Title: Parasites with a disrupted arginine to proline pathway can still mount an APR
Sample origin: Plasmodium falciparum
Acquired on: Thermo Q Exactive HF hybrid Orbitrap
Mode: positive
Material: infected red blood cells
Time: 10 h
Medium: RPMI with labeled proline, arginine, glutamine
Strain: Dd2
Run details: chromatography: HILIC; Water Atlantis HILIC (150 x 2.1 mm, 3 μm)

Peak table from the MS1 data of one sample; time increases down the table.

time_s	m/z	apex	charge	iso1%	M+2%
398	101.071	8.4e5	1	6	-
398	144.982	8.3e5	-	-	-
398	792.588	4.4e5	1	58	-
399	102.128	5.0e5	-	-	-
400	766.573	2.5e6	1	49	-
400	794.604	9.3e5	1	43	-
400	124.087	3.2e6	-	-	-
400	141.000	5.1e5	-	-	-
400	165.113	6.6e5	-	-	-
400	144.982	5.5e5	-	-	-
400	114.066	9.4e5	1	4	-
400	184.073	7.4e5	-	-	-
400	101.071	6.4e5	-	-	-
401	102.128	7.7e5	-	-	-
401	796.619	5.2e5	-	-	-
401	86.950	4.2e5	-	-	-
401	187.225	9.6e5	-	-	-
401	114.066	9.1e5	1	5	-
401	141.000	5.1e5	-	-	-
401	205.097	6.9e5	-	-	-
401	188.070	4.3e5	-	-	-
402	796.584	1.4e6	1	43	-
402	794.567	8.9e5	1	48	-
402	772.620	5.4e5	1	50	-
402	770.605	4.3e5	1	56	-
402	768.589	1.2e6	-	-	-
402	86.950	1.0e6	-	-	-
402	102.128	9.2e5	-	-	-
402	140.143	8.2e5	1	10	-
402	86.951	6.0e5	-	-	-
402	87.062	5.0e5	-	-	-
402	158.027	1.8e6	-	-	-
402	87.398	9.4e5	-	-	-
403	158.027	1.7e6	-	-	-
403	87.622	1.8e6	-	-	-
403	205.097	1.1e6	1	14	-
403	102.128	8.8e5	-	-	-
403	188.070	7.6e5	1	15	-
403	769.592	6.3e5	-	-	-
403	114.066	4.4e5	-	-	-
403	744.589	2.8e6	1	44	11
403	87.398	2.3e6	-	-	-
403	768.552	5.5e5	1	42	-
404	742.573	1.4e6	1	46	-
404	798.599	5.3e5	1	53	-
404	87.622	2.6e6	-	-	-
404	87.399	2.3e6	-	-	-
404	87.734	1.3e6	-	-	-
404	87.623	1.2e6	-	-	-
404	87.174	1.1e6	-	-	-
404	87.510	1.1e6	-	-	-
404	87.511	7.1e5	-	-	-
404	197.151	6.9e5	2	14	-
404	87.175	6.6e5	-	-	-
404	196.648	5.8e5	1	16	-
404	87.286	5.1e5	-	-	-
404	778.536	4.7e5	1	50	-
404	197.154	4.4e5	2	21	-
404	196.651	4.4e5	1	21	-
404	428.372	2.5e6	-	-	-
405	198.185	3.3e6	-	-	-
405	84.508	3.9e6	-	-	-
405	429.376	7.6e5	-	-	-
406	730.573	1.1e6	1	43	-
406	770.567	1.0e6	1	56	-
406	86.065	4.9e5	-	-	-
406	100.075	2.3e6	-	-	-
407	84.619	3.4e6	-	-	-
407	190.144	2.2e6	-	-	-
407	190.146	1.7e6	2	15	-
407	190.395	9.9e5	-	-	-
407	84.731	8.2e5	-	-	-
407	190.397	7.8e5	-	-	-
407	84.285	1.6e6	-	-	-
407	189.640	5.9e5	-	-	-
407	189.643	4.8e5	-	-	-
408	84.620	2.8e6	-	-	-
408	198.185	2.7e6	-	-	-
408	84.284	2.0e6	-	-	-
408	761.626	8.3e5	-	-	-
408	81.617	7.1e5	-	-	-
408	761.618	6.5e5	-	-	-
408	186.221	2.7e6	-	-	-
408	754.535	1.5e6	-	-	-
408	84.732	1.0e6	-	-	-
408	82.951	4.2e5	-	-	-
409	744.553	3.5e6	1	44	-
409	184.073	2.9e6	1	5	-
409	81.393	1.5e6	-	-	-
409	81.505	6.5e5	-	-	-
409	82.950	6.0e5	-	-	-
409	81.617	2.0e6	-	-	-
409	141.000	7.4e5	-	-	-
409	186.221	3.4e6	-	-	-
410	81.617	2.6e6	-	-	-
410	158.027	1.8e6	-	-	-
410	124.087	1.6e6	-	-	-
410	100.075	2.6e6	-	-	-
410	81.618	1.6e6	-	-	-
410	81.729	1.1e6	-	-	-
410	81.729	7.9e5	-	-	-
410	742.536	7.7e5	1	49	-
410	183.640	6.8e5	2	12	-
410	183.643	5.5e5	2	15	-
410	81.505	4.4e5	-	-	-
410	748.619	4.1e5	-	-	-
411	718.537	3.6e6	1	44	-
411	755.539	6.6e5	-	-	-
411	198.185	4.1e6	-	-	-
411	81.617	2.5e6	-	-	-
411	728.521	1.8e6	1	45	-
411	793.616	7.8e5	1	44	-
411	774.563	7.3e5	-	-	-
411	791.600	5.6e5	1	38	-
411	258.169	4.5e5	1	23	-
412	118.065	6.8e5	-	-	-
412	721.592	4.1e5	-	-	-
412	196.169	2.9e6	-	-	-
412	702.506	5.0e5	1	51	-
412	100.076	2.8e6	-	-	-
412	78.503	6.2e5	-	-	-
413	765.584	4.8e5	1	47	-
413	322.237	4.6e5	1	25	-
413	174.136	3.7e6	-	-	-
413	130.159	4.3e5	-	-	-
413	166.086	9.7e5	-	-	-
413	158.027	1.8e6	-	-	-
413	216.085	1.3e6	-	-	-
413	128.131	1.0e6	-	-	-
414	138.128	1.4e6	-	-	-
414	692.521	1.2e6	1	46	9
414	196.170	3.2e6	1	14	1
414	124.087	2.8e6	-	-	-
414	173.130	1.7e6	-	-	-
414	101.071	8.1e5	-	-	-
414	127.125	7.1e5	-	-	-
414	100.075	3.1e6	-	-	-
414	120.081	7.3e5	-	-	-
415	74.096	5.6e5	-	-	-
415	166.086	2.7e6	1	11	-
415	678.505	1.8e6	1	40	8
415	776.578	9.3e5	1	50	-
415	778.595	5.5e5	-	-	-
415	250.180	2.6e6	-	-	-
415	158.027	1.6e6	-	-	-
416	127.125	1.5e6	-	-	-
416	139.131	7.0e5	-	-	-
416	218.100	5.0e5	1	10	-
416	676.489	4.2e5	1	41	-
416	173.130	4.2e6	-	-	-
416	127.125	1.5e6	1	9	-
416	84.508	7.7e5	-	-	-
417	129.134	6.9e5	-	-	-
417	84.508	8.5e5	-	-	-
417	763.601	4.6e5	-	-	-
417	144.982	4.1e5	-	-	-
418	101.071	1.0e6	-	-	-
418	130.159	5.4e5	1	11	-
418	158.027	1.4e6	-	-	-
418	216.085	9.5e5	-	-	-
418	141.000	5.6e5	-	-	-
418	196.169	3.5e6	1	14	-
419	146.165	4.3e5	-	-	-
419	101.071	9.8e5	1	6	-
420	182.081	7.4e5	-	-	-
420	118.065	6.1e5	-	-	-
420	288.289	6.1e5	1	17	-
420	146.165	6.0e5	-	-	-
420	231.170	7.3e5	1	11	-
421	182.081	1.7e6	1	11	-
421	101.071	1.1e6	-	-	-
421	141.000	5.3e5	-	-	-
421	152.107	5.0e5	-	-	-
422	100.075	2.8e6	-	-	-
422	196.169	3.6e6	-	-	-
422	124.087	2.5e6	-	-	-
422	343.295	6.3e5	1	20	-
422	365.276	6.8e5	1	19	-
423	144.982	4.1e5	-	-	-
423	644.425	6.4e5	1	35	8
423	187.225	8.4e5	-	-	-
424	152.107	4.1e6	-	-	-
424	100.075	3.0e6	-	-	-
424	146.165	7.0e5	-	-	-
424	158.027	1.7e6	1	7	-
424	216.085	1.1e6	-	-	-
424	141.000	6.3e5	1	8	6
424	124.087	1.9e6	-	-	-
424	231.116	7.6e5	-	-	-
424	118.065	6.4e5	-	-	-
425	196.170	3.5e6	-	-	-
425	91.054	5.5e5	1	9	-
426	141.000	5.9e5	-	-	-
426	146.165	5.2e5	-	-	-
426	100.076	3.0e6	-	-	-
427	100.076	2.6e6	-	-	-
427	308.221	8.2e5	1	19	-
427	138.128	7.1e5	-	-	-
427	292.190	4.6e5	1	20	-
427	184.073	1.7e6	-	-	-
